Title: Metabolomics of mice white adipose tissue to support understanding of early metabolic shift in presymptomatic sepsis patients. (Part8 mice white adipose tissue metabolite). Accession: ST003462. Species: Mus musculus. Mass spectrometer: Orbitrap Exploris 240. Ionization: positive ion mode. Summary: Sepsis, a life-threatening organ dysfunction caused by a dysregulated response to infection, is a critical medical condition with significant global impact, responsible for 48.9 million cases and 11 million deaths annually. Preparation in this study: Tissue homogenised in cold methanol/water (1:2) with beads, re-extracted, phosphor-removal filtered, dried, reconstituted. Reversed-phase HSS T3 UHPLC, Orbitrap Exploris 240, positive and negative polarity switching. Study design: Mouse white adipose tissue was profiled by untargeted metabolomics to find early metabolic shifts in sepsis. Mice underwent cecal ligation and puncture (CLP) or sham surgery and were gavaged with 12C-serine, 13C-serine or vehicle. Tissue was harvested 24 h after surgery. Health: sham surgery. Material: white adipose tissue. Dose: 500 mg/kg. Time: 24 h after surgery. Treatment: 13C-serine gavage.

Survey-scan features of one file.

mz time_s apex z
719.445 566 3.2e5 2
288.217 566 2.3e5 -
293.173 566 2.0e5 -
473.345 566 1.8e5 -
413.251 566 1.7e5 -
408.296 566 1.1e5 -
567.363 566 1.1e5 -
402.338 567 3.6e5 -
390.358 567 9.5e5 1
675.419 567 6.7e5 2
697.432 567 4.6e5 2
393.309 567 1.8e5 -
416.354 567 1.7e5 -
364.227 567 1.6e5 -
349.181 567 1.4e5 -
385.312 567 1.3e5 -
401.342 567 1.2e5 -
399.269 567 1.2e5 -
653.406 569 9.2e5 2
344.227 569 3.1e5 -
214.216 569 1.3e5 -
592.373 570 1.2e6 1
601.440 570 2.1e5 -
258.243 571 1.0e6 1
615.455 571 3.1e5 -
660.489 571 1.9e5 -
452.314 572 8.3e5 1
636.399 572 9.4e5 1
572.437 572 3.3e5 -
616.462 572 2.4e5 -
556.442 573 1.3e6 1
107.070 573 1.1e6 -
425.215 573 9.7e5 1
329.160 573 8.3e5 -
528.411 573 4.0e5 -
269.209 573 2.7e5 -
264.253 573 2.6e5 -
280.225 573 2.2e5 -
361.222 573 2.0e5 -
434.276 573 1.4e5 -
